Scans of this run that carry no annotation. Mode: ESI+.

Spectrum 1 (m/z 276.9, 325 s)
pk 198.9 100 / pk 235.0 95 / pk 121.0 54 / pk 255.0 51 / pk 262.9 51 / pk 199.9 49 / pk 134.9 46 / pk 237.0 46 / pk 218.9 45 / pk 269.9 45 / pk 107.1 43 / pk 222.9 41 / pk 150.5 39 / pk 195.9 39 / pk 216.9 38 / pk 136.9 37 / pk 49.1 36 / pk 69.6 36 / pk 116.0 35 / pk 253.0 35 / pk 255.2 35 / pk 163.8 34 / pk 194.9 34 / pk 230.9 34 / pk 217.9 33 / pk 129.2 32 / pk 183.9 32 / pk 235.3 30 / pk 236.0 30 / pk 171.0 29 / pk 152.9 28 / pk 180.9 27 / pk 214.9 26 / pk 237.6 25 / pk 101.7 18 / pk 212.9 16

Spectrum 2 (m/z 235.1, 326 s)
pk 235.0 100 / pk 194.0 26 / pk 226.4 23 / pk 218.9 22 / pk 233.1 22 / pk 198.9 21 / pk 168.9 19 / pk 184.9 19 / pk 200.9 18 / pk 224.1 18 / pk 185.0 17 / pk 194.9 17 / pk 163.3 11 / pk 216.9 10 / pk 122.0 5 / pk 217.1 3

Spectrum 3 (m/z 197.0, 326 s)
pk 159.0 100 / pk 141.0 69 / pk 139.0 60 / pk 175.0 49 / pk 116.9 48 / pk 157.0 45 / pk 176.0 42 / pk 59.4 36 / pk 177.0 34 / pk 156.9 29 / pk 158.0 26 / pk 107.0 26 / pk 120.9 25 / pk 149.0 24 / pk 62.3 23 / pk 194.9 23 / pk 158.0 23 / pk 172.6 22 / pk 141.0 21 / pk 139.9 19 / pk 113.8 18 / pk 117.0 18 / pk 182.1 18 / pk 168.0 17 / pk 62.6 13 / pk 122.0 13 / pk 178.6 7 / pk 117.0 6

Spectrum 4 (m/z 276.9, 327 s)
pk 235.0 100 / pk 216.9 69 / pk 113.4 35 / pk 142.9 33 / pk 96.7 33 / pk 215.9 31 / pk 172.1 30 / pk 239.9 29 / pk 240.9 29 / pk 237.9 28 / pk 200.9 28 / pk 235.9 28 / pk 224.9 27 / pk 134.9 27 / pk 262.4 27 / pk 201.9 25 / pk 142.0 24 / pk 198.9 24 / pk 218.9 24 / pk 260.9 24 / pk 158.9 24 / pk 236.9 22 / pk 206.9 22 / pk 180.9 21 / pk 169.9 21 / pk 103.0 20 / pk 134.1 19 / pk 195.9 19 / pk 244.9 19 / pk 181.9 19 / pk 213.9 18 / pk 200.9 15 / pk 250.9 12 / pk 200.1 11 / pk 238.5 9 / pk 199.1 7

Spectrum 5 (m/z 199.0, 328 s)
pk 175.0 100 / pk 121.0 63 / pk 139.0 60 / pk 159.0 41 / pk 157.0 35 / pk 176.0 33 / pk 122.1 30 / pk 194.0 29 / pk 89.8 28 / pk 152.7 25 / pk 107.0 25 / pk 171.0 25 / pk 173.1 24 / pk 174.9 24 / pk 92.4 24 / pk 177.0 23 / pk 171.0 22 / pk 105.8 21 / pk 134.9 21 / pk 62.7 20 / pk 158.0 20 / pk 141.0 19 / pk 123.0 19 / pk 140.0 18 / pk 122.5 18 / pk 54.7 17 / pk 178.0 17 / pk 138.6 16 / pk 195.0 16 / pk 122.4 15 / pk 56.3 14 / pk 143.0 13 / pk 141.3 12 / pk 86.5 11 / pk 183.2 11 / pk 62.9 11

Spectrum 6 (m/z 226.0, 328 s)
pk 185.0 100 / pk 158.0 67 / pk 121.0 66 / pk 139.0 60 / pk 182.9 60 / pk 175.0 59 / pk 203.0 57 / pk 105.0 56 / pk 107.0 53 / pk 116.9 49 / pk 167.4 47 / pk 167.9 47 / pk 157.0 46 / pk 163.0 45 / pk 174.9 44 / pk 123.0 43 / pk 159.0 43 / pk 131.2 41 / pk 121.9 39 / pk 195.0 37 / pk 139.7 31 / pk 142.0 31 / pk 157.0 28 / pk 167.0 26 / pk 141.1 13 / pk 178.0 13

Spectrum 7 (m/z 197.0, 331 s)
pk 157.0 100 / pk 159.0 97 / pk 138.9 71 / pk 80.2 44 / pk 175.0 44 / pk 88.4 43 / pk 139.9 43 / pk 141.0 42 / pk 59.7 41 / pk 139.0 40 / pk 175.0 40 / pk 87.7 39 / pk 157.0 39 / pk 88.0 38 / pk 177.0 37 / pk 193.0 37 / pk 55.0 35 / pk 108.3 35 / pk 121.0 34 / pk 135.0 34 / pk 176.0 34 / pk 107.0 31 / pk 48.5 26 / pk 52.3 26 / pk 121.0 26 / pk 133.9 26 / pk 78.1 25 / pk 161.3 24 / pk 173.9 24 / pk 109.4 18 / pk 65.0 17 / pk 140.0 13 / pk 139.1 8 / pk 157.8 8

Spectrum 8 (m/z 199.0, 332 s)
pk 175.0 100 / pk 157.0 86 / pk 177.0 75 / pk 121.0 66 / pk 139.0 54 / pk 161.0 38 / pk 141.0 36 / pk 157.4 32 / pk 64.6 31 / pk 140.0 28 / pk 156.9 28 / pk 124.0 27 / pk 74.2 27 / pk 128.9 27 / pk 159.0 27 / pk 132.9 26 / pk 139.5 25 / pk 176.0 25 / pk 155.4 24 / pk 122.9 24 / pk 158.0 22 / pk 169.0 22 / pk 95.1 21 / pk 156.9 21 / pk 176.0 21 / pk 153.0 17 / pk 168.1 16 / pk 56.2 15 / pk 121.5 15 / pk 129.6 14 / pk 176.5 14 / pk 123.5 11 / pk 195.0 11 / pk 176.0 8 / pk 51.5 8 / pk 148.0 8

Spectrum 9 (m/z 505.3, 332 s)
pk 505.3 100 / pk 490.8 47 / pk 348.8 40 / pk 350.9 40 / pk 359.9 37 / pk 190.0 35 / pk 451.3 34 / pk 118.0 31 / pk 352.9 31 / pk 340.3 31 / pk 279.1 30 / pk 408.8 29 / pk 488.3 29 / pk 256.9 27 / pk 437.2 27 / pk 373.2 26 / pk 422.8 26 / pk 313.2 25 / pk 292.9 24 / pk 342.8 24 / pk 361.0 24 / pk 173.0 21 / pk 505.5 21 / pk 306.9 21 / pk 329.1 21 / pk 352.9 21 / pk 505.4 19 / pk 391.6 17 / pk 321.4 15 / pk 285.9 15 / pk 448.8 15 / pk 329.0 8 / pk 424.2 6 / pk 191.7 4

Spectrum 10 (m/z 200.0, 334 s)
pk 175.0 100 / pk 159.0 90 / pk 139.0 67 / pk 157.0 56 / pk 141.0 53 / pk 157.0 51 / pk 177.0 44 / pk 122.9 38 / pk 117.0 30 / pk 167.0 30 / pk 158.0 29 / pk 179.0 27 / pk 132.0 26 / pk 121.0 24 / pk 161.0 24 / pk 93.1 23 / pk 140.4 23 / pk 168.0 23 / pk 153.0 21 / pk 71.6 21 / pk 194.9 21 / pk 156.7 20 / pk 58.9 19 / pk 120.9 19 / pk 94.3 18 / pk 134.9 17 / pk 139.0 17 / pk 122.4 16 / pk 198.0 13 / pk 178.0 9 / pk 177.2 8 / pk 175.1 7 / pk 177.2 6 / pk 121.4 4

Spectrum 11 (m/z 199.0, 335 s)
pk 175.0 100 / pk 177.0 97 / pk 141.0 75 / pk 157.0 74 / pk 121.0 73 / pk 177.0 72 / pk 159.0 69 / pk 134.9 65 / pk 139.0 65 / pk 122.9 56 / pk 176.0 41 / pk 178.9 34 / pk 178.9 33 / pk 82.6 32 / pk 113.0 32 / pk 138.4 32 / pk 151.0 32 / pk 107.0 31 / pk 141.0 31 / pk 62.2 30 / pk 136.0 30 / pk 59.0 30 / pk 64.3 30 / pk 96.9 28 / pk 140.0 28 / pk 162.0 28 / pk 137.0 27 / pk 195.0 27 / pk 104.9 26 / pk 105.8 26 / pk 172.5 26 / pk 58.9 25 / pk 61.2 24 / pk 77.1 23 / pk 116.5 22 / pk 132.6 22

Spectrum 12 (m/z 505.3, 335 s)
pk 505.3 100 / pk 214.2 45 / pk 355.5 33 / pk 236.6 32 / pk 390.4 30 / pk 280.9 29 / pk 350.9 27 / pk 429.3 27 / pk 209.0 26 / pk 418.8 26 / pk 420.8 25 / pk 387.2 24 / pk 444.8 24 / pk 362.8 23 / pk 428.8 23 / pk 280.9 23 / pk 368.9 23 / pk 379.2 23 / pk 370.9 22 / pk 376.8 20 / pk 384.8 18 / pk 408.9 17 / pk 377.1 14 / pk 402.2 14 / pk 485.3 14 / pk 417.2 12 / pk 396.7 10 / pk 139.1 4

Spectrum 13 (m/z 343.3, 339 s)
pk 240.2 100 / pk 241.2 18 / pk 183.2 16 / pk 222.9 13 / pk 151.1 12 / pk 118.1 12 / pk 93.9 11 / pk 240.3 11 / pk 91.5 10 / pk 145.0 10 / pk 273.2 10 / pk 64.0 10 / pk 221.9 9 / pk 145.7 9 / pk 324.3 9 / pk 242.2 9 / pk 109.2 9 / pk 147.7 9 / pk 171.8 8 / pk 121.6 8 / pk 198.2 8 / pk 195.8 8 / pk 244.2 8 / pk 255.4 8 / pk 164.2 8 / pk 54.5 8 / pk 200.6 8 / pk 241.7 8 / pk 73.1 7 / pk 339.9 7 / pk 308.4 7 / pk 104.1 7 / pk 165.1 7 / pk 109.1 7 / pk 82.2 6 / pk 110.1 6

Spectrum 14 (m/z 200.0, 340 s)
pk 138.9 100 / pk 175.0 51 / pk 141.0 41 / pk 157.0 37 / pk 143.0 35 / pk 131.0 34 / pk 159.0 32 / pk 132.9 30 / pk 140.0 29 / pk 120.9 29 / pk 132.0 29 / pk 164.9 29 / pk 195.0 29 / pk 47.3 28 / pk 115.0 27 / pk 117.0 27 / pk 174.7 27 / pk 114.9 27 / pk 134.9 27 / pk 138.9 27 / pk 141.0 27 / pk 122.0 25 / pk 154.5 25 / pk 177.0 25 / pk 48.2 24 / pk 185.4 24 / pk 158.0 23 / pk 116.4 23 / pk 151.0 23 / pk 92.7 22 / pk 157.0 22 / pk 167.0 19 / pk 176.0 18 / pk 172.1 16 / pk 155.4 15 / pk 116.5 9

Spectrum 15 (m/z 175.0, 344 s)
pk 138.9 100 / pk 157.0 89 / pk 148.2 48 / pk 175.1 46 / pk 171.0 45 / pk 135.0 43 / pk 136.0 43 / pk 159.0 43 / pk 148.9 42 / pk 139.0 41 / pk 125.0 38 / pk 175.0 38 / pk 111.0 38 / pk 118.9 36 / pk 116.9 35 / pk 141.0 35 / pk 120.9 34 / pk 46.2 33 / pk 89.0 26 / pk 85.1 25 / pk 143.3 24 / pk 135.0 23 / pk 169.0 23 / pk 162.4 17 / pk 154.4 9

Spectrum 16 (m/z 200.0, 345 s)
pk 177.0 100 / pk 175.0 91 / pk 141.0 60 / pk 159.0 55 / pk 169.1 50 / pk 120.9 49 / pk 143.2 41 / pk 139.0 38 / pk 183.9 37 / pk 122.9 37 / pk 70.3 36 / pk 142.0 35 / pk 157.0 34 / pk 200.2 34 / pk 171.0 31 / pk 121.0 30 / pk 121.6 30 / pk 97.9 28 / pk 152.0 28 / pk 155.0 28 / pk 151.0 27 / pk 107.0 26 / pk 194.9 26 / pk 108.0 25 / pk 168.0 25 / pk 176.0 25 / pk 159.1 24 / pk 151.0 21 / pk 157.0 18 / pk 176.9 16 / pk 158.6 15 / pk 185.3 15 / pk 175.8 11 / pk 62.4 11 / pk 176.6 8 / pk 159.6 6

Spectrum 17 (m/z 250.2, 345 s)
pk 235.0 100 / pk 202.5 82 / pk 187.4 73 / pk 239.9 70 / pk 164.9 67 / pk 182.9 66 / pk 198.9 66 / pk 153.0 63 / pk 157.0 62 / pk 180.9 60 / pk 169.9 58 / pk 230.9 56 / pk 139.0 52 / pk 141.0 52 / pk 180.9 52 / pk 116.9 49 / pk 216.9 49 / pk 165.0 48 / pk 167.9 47 / pk 196.9 47 / pk 128.0 45 / pk 205.9 44 / pk 105.7 41 / pk 121.0 37 / pk 250.1 34 / pk 161.9 32 / pk 201.3 30

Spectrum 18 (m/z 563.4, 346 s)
pk 563.4 100 / pk 298.9 29 / pk 307.1 24 / pk 412.9 23 / pk 150.0 23 / pk 451.5 20 / pk 563.4 19 / pk 373.8 16 / pk 437.8 16 / pk 561.4 14 / pk 380.9 14 / pk 384.3 14 / pk 563.0 14 / pk 407.7 13 / pk 456.1 12 / pk 250.3 11 / pk 506.3 9 / pk 443.3 8 / pk 509.8 8 / pk 238.7 7 / pk 342.9 6 / pk 426.2 4 / pk 537.3 4

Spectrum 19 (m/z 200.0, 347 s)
pk 159.0 100 / pk 177.0 87 / pk 141.0 64 / pk 175.0 54 / pk 120.9 46 / pk 157.0 43 / pk 49.7 40 / pk 152.9 39 / pk 154.9 36 / pk 169.0 35 / pk 193.0 33 / pk 115.0 31 / pk 134.9 31 / pk 78.2 31 / pk 122.9 31 / pk 139.9 30 / pk 138.9 29 / pk 116.9 26 / pk 168.9 26 / pk 141.0 25 / pk 170.0 25 / pk 177.0 25 / pk 121.0 23 / pk 151.0 23 / pk 194.9 20 / pk 124.0 19 / pk 175.5 19 / pk 177.2 19 / pk 120.4 18 / pk 158.7 18 / pk 175.4 17 / pk 98.0 14 / pk 140.8 12 / pk 177.1 9 / pk 158.1 8 / pk 102.7 4

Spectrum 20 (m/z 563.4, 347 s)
pk 563.4 100 / pk 480.8 21 / pk 433.8 20 / pk 459.3 19 / pk 498.8 18 / pk 169.1 16 / pk 353.2 16 / pk 414.0 16 / pk 382.8 15 / pk 426.7 15 / pk 417.8 15 / pk 466.8 15 / pk 428.8 14 / pk 466.8 14 / pk 338.9 14 / pk 431.8 14 / pk 202.1 13 / pk 432.9 13 / pk 439.3 13 / pk 400.1 12 / pk 402.9 12 / pk 354.9 11 / pk 223.9 11 / pk 415.1 11 / pk 436.9 11 / pk 378.9 10 / pk 412.8 10 / pk 514.5 10 / pk 271.0 9 / pk 477.8 9 / pk 519.2 9 / pk 373.2 8 / pk 406.9 8 / pk 408.8 7 / pk 414.7 5 / pk 563.0 5

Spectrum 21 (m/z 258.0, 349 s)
pk 161.4 100 / pk 234.9 60 / pk 237.0 55 / pk 252.9 46 / pk 253.0 42 / pk 198.9 37 / pk 91.4 33 / pk 147.0 32 / pk 168.5 32 / pk 232.9 31 / pk 118.8 31 / pk 198.9 31 / pk 210.9 31 / pk 72.2 28 / pk 135.0 28 / pk 158.9 28 / pk 163.0 28 / pk 199.9 28 / pk 72.4 25 / pk 157.0 25 / pk 216.9 24 / pk 92.8 22 / pk 46.6 21 / pk 218.9 21 / pk 254.9 21 / pk 220.9 20 / pk 212.9 19 / pk 216.9 18 / pk 219.0 17 / pk 203.5 13 / pk 196.5 10 / pk 222.4 8

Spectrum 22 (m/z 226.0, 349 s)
pk 167.0 100 / pk 105.0 86 / pk 175.0 82 / pk 182.5 81 / pk 173.5 74 / pk 135.4 70 / pk 139.0 66 / pk 173.9 62 / pk 212.0 60 / pk 168.9 58 / pk 107.0 56 / pk 149.9 56 / pk 119.0 55 / pk 156.1 52 / pk 208.9 52 / pk 91.4 49 / pk 193.0 48 / pk 184.1 41 / pk 157.0 38

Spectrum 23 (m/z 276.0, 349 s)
pk 134.9 100 / pk 235.0 63 / pk 198.9 52 / pk 73.5 50 / pk 224.9 48 / pk 233.8 47 / pk 111.0 46 / pk 213.0 44 / pk 186.9 40 / pk 194.9 39 / pk 241.4 39 / pk 152.9 37 / pk 141.2 36 / pk 177.9 33 / pk 104.9 26 / pk 216.9 22 / pk 158.9 21 / pk 199.0 14 / pk 82.9 12 / pk 167.9 12 / pk 163.9 12 / pk 135.6 10

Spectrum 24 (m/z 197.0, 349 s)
pk 157.0 100 / pk 175.0 85 / pk 107.0 48 / pk 125.0 43 / pk 55.3 37 / pk 126.3 37 / pk 158.0 36 / pk 134.9 35 / pk 168.9 35 / pk 55.3 33 / pk 141.0 33 / pk 121.0 32 / pk 134.1 32 / pk 195.0 32 / pk 115.3 29 / pk 106.5 29 / pk 123.0 28 / pk 139.0 28 / pk 151.7 28 / pk 159.0 27 / pk 139.0 26 / pk 116.9 26 / pk 122.9 23 / pk 158.0 20 / pk 115.0 17

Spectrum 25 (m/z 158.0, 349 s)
pk 98.0 100 / pk 68.5 57 / pk 134.0 51 / pk 88.9 48 / pk 152.9 45 / pk 125.5 43 / pk 143.0 42 / pk 104.9 37 / pk 107.0 37 / pk 116.9 37 / pk 136.9 34 / pk 134.8 18 / pk 125.0 17

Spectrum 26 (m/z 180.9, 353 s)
pk 116.9 100 / pk 116.9 50 / pk 111.0 46 / pk 70.1 43 / pk 134.9 39 / pk 159.0 39 / pk 152.9 24 / pk 113.8 18 / pk 104.0 13

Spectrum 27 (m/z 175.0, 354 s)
pk 157.0 100 / pk 139.0 64 / pk 143.0 63 / pk 129.4 55 / pk 143.0 48 / pk 134.0 47 / pk 141.0 45 / pk 137.1 42 / pk 48.8 40 / pk 167.0 40 / pk 175.0 36 / pk 122.9 34 / pk 175.0 31 / pk 124.9 12

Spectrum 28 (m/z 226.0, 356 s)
pk 185.0 100 / pk 105.0 49 / pk 121.0 48 / pk 157.0 43 / pk 175.0 43 / pk 139.0 39 / pk 128.9 37 / pk 65.3 35 / pk 46.7 31 / pk 51.7 28 / pk 182.0 26 / pk 201.7 24 / pk 202.0 21 / pk 101.0 5

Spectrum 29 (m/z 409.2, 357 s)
pk 409.2 100 / pk 289.1 12 / pk 123.8 10 / pk 265.3 9 / pk 304.0 9 / pk 151.1 8 / pk 198.9 8 / pk 297.1 8 / pk 164.5 7 / pk 162.7 7 / pk 156.1 7 / pk 222.1 7 / pk 203.6 7 / pk 352.9 7 / pk 97.1 7 / pk 368.9 7 / pk 159.1 7 / pk 235.1 6 / pk 280.2 6 / pk 294.9 6 / pk 131.0 6 / pk 339.2 6 / pk 162.6 6 / pk 307.3 6 / pk 119.0 6 / pk 315.9 6 / pk 314.8 6 / pk 97.0 5 / pk 189.2 5 / pk 315.4 5 / pk 316.8 5 / pk 319.0 5 / pk 329.2 5 / pk 336.2 5 / pk 196.9 5 / pk 230.9 5

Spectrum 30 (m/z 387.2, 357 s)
pk 105.1 100 / pk 103.1 53 / pk 106.1 19 / pk 83.0 18 / pk 93.1 18 / pk 119.1 17 / pk 245.1 17 / pk 170.3 16 / pk 364.9 16 / pk 91.1 15 / pk 156.5 15 / pk 256.9 15 / pk 259.0 15 / pk 52.6 14 / pk 121.1 14 / pk 136.3 14 / pk 223.9 14 / pk 137.1 14 / pk 310.3 14 / pk 129.1 13 / pk 260.9 12 / pk 127.0 12 / pk 68.9 12 / pk 230.9 12 / pk 337.9 12 / pk 227.0 11 / pk 59.5 11 / pk 300.9 11 / pk 101.6 10 / pk 298.9 10 / pk 386.8 10 / pk 159.0 10 / pk 317.9 10 / pk 204.9 9 / pk 278.9 8 / pk 271.2 8

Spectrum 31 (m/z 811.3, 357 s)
pk 425.1 100 / pk 426.1 38 / pk 427.1 12 / pk 68.7 5 / pk 428.1 5 / pk 150.2 5 / pk 97.7 4 / pk 680.7 4 / pk 393.0 4 / pk 303.9 4 / pk 600.8 4 / pk 127.7 4 / pk 334.2 4 / pk 107.0 4 / pk 312.8 4 / pk 650.2 4 / pk 430.1 4 / pk 158.3 4 / pk 385.8 3 / pk 407.8 3 / pk 410.1 3 / pk 426.2 3 / pk 290.0 3 / pk 227.2 3

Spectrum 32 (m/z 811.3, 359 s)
pk 425.1 100 / pk 426.1 44 / pk 427.1 15 / pk 425.2 9 / pk 195.8 8 / pk 650.7 8 / pk 364.0 7 / pk 62.8 7 / pk 424.9 6 / pk 304.2 6 / pk 405.3 6 / pk 481.8 6 / pk 285.1 6 / pk 162.4 6 / pk 168.4 6 / pk 346.9 6 / pk 585.7 5 / pk 428.1 5 / pk 427.5 5 / pk 642.7 5 / pk 223.8 5 / pk 409.1 5 / pk 130.2 4 / pk 426.2 4 / pk 210.1 4 / pk 211.7 4 / pk 246.1 4 / pk 163.8 4 / pk 409.2 4 / pk 226.3 4 / pk 238.9 4 / pk 769.8 4 / pk 340.5 4 / pk 426.0 4 / pk 364.3 4 / pk 410.3 4

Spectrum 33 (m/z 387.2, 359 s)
pk 105.1 100 / pk 103.1 35 / pk 170.8 25 / pk 263.9 24 / pk 61.6 22 / pk 96.4 20 / pk 121.1 19 / pk 93.1 18 / pk 111.0 18 / pk 310.9 17 / pk 119.1 17 / pk 101.6 16 / pk 273.0 16 / pk 329.9 16 / pk 348.9 16 / pk 91.0 15 / pk 186.9 15 / pk 346.9 15 / pk 328.9 14 / pk 257.9 13 / pk 241.2 12 / pk 294.5 12 / pk 237.1 11 / pk 301.9 11 / pk 131.1 7 / pk 282.9 7 / pk 105.6 5 / pk 107.2 4 / pk 300.9 3

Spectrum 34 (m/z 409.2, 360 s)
pk 409.2 100 / pk 368.9 20 / pk 296.2 18 / pk 370.9 18 / pk 262.8 18 / pk 274.4 18 / pk 295.9 18 / pk 242.1 17 / pk 237.1 15 / pk 257.9 15 / pk 206.9 15 / pk 242.9 15 / pk 284.2 15 / pk 353.9 15 / pk 407.2 15 / pk 305.2 14 / pk 313.9 14 / pk 362.9 14 / pk 359.9 14 / pk 207.0 14 / pk 310.9 14 / pk 316.9 14 / pk 409.2 14 / pk 152.1 13 / pk 225.1 13 / pk 175.2 13 / pk 233.9 13 / pk 404.3 13 / pk 185.5 12 / pk 199.0 12 / pk 371.9 11 / pk 162.9 11 / pk 214.9 11 / pk 163.9 11 / pk 163.2 10 / pk 292.9 10

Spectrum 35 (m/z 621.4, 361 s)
pk 621.4 100 / pk 474.9 30 / pk 457.8 28 / pk 511.7 28 / pk 247.5 27 / pk 487.8 27 / pk 161.4 26 / pk 389.9 26 / pk 135.0 25 / pk 409.2 25 / pk 410.2 24 / pk 487.3 22 / pk 515.8 22 / pk 390.4 21 / pk 523.3 20 / pk 497.1 20 / pk 384.3 19 / pk 574.1 19 / pk 345.2 18 / pk 521.8 18 / pk 315.2 17 / pk 263.1 16 / pk 395.2 16 / pk 605.3 16 / pk 330.2 15 / pk 517.0 15 / pk 410.1 15 / pk 411.2 14 / pk 429.4 14 / pk 500.9 13 / pk 526.8 12 / pk 409.1 9 / pk 488.8 9 / pk 500.4 7 / pk 621.2 7 / pk 619.7 6

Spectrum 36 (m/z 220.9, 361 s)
pk 134.9 100 / pk 96.4 46 / pk 121.0 45 / pk 191.1 40 / pk 164.9 20 / pk 158.9 15 / pk 177.0 9 / pk 157.5 5

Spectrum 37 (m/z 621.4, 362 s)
pk 621.4 100 / pk 621.4 53 / pk 409.2 27 / pk 427.8 27 / pk 426.8 25 / pk 466.8 23 / pk 409.2 21 / pk 452.8 21 / pk 532.8 21 / pk 532.8 20 / pk 385.2 20 / pk 444.1 19 / pk 488.3 18 / pk 359.9 18 / pk 229.1 17 / pk 392.8 17 / pk 409.2 17 / pk 492.8 16 / pk 621.5 16 / pk 583.0 14 / pk 486.2 11 / pk 613.5 7 / pk 559.4 6

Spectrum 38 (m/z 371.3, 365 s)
pk 268.3 100 / pk 354.9 40 / pk 258.9 33 / pk 291.3 29 / pk 336.9 25 / pk 269.3 24 / pk 193.2 22 / pk 209.1 22 / pk 165.0 22 / pk 299.9 20 / pk 70.5 19 / pk 329.1 18 / pk 240.1 18 / pk 297.3 18 / pk 371.2 18 / pk 350.0 17 / pk 339.0 13 / pk 266.0 12 / pk 271.4 12 / pk 276.9 12 / pk 269.3 12 / pk 268.9 11 / pk 269.9 11 / pk 296.9 11 / pk 272.4 6

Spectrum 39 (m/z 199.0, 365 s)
pk 175.0 100 / pk 139.0 93 / pk 125.9 47 / pk 159.0 44 / pk 175.0 44 / pk 81.5 42 / pk 122.9 42 / pk 143.1 41 / pk 194.9 41 / pk 176.0 40 / pk 159.0 39 / pk 77.2 36 / pk 139.9 35 / pk 77.8 33 / pk 139.0 31 / pk 174.0 31 / pk 177.0 30 / pk 138.3 29 / pk 141.0 28 / pk 157.0 28 / pk 119.0 27 / pk 139.9 25 / pk 158.0 24 / pk 151.7 22 / pk 76.3 21 / pk 139.5 20 / pk 174.5 19 / pk 82.2 13 / pk 124.9 12 / pk 175.5 10 / pk 176.0 9 / pk 157.1 8 / pk 171.0 4

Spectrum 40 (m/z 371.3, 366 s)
pk 268.3 100 / pk 269.3 70 / pk 173.4 60 / pk 313.8 59 / pk 210.7 58 / pk 217.9 57 / pk 236.9 53 / pk 285.4 52 / pk 272.9 48 / pk 354.9 48 / pk 101.7 47 / pk 308.9 47 / pk 149.1 45 / pk 348.9 45 / pk 173.2 42 / pk 304.9 42 / pk 352.9 42 / pk 196.6 33 / pk 265.9 33 / pk 200.9 31 / pk 211.1 31 / pk 354.3 29 / pk 306.2 28 / pk 366.5 24 / pk 162.9 19 / pk 130.2 5

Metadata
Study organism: Actinomyces
Acquired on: maXis
Project: ICBG Stuffs Upload
MassIVE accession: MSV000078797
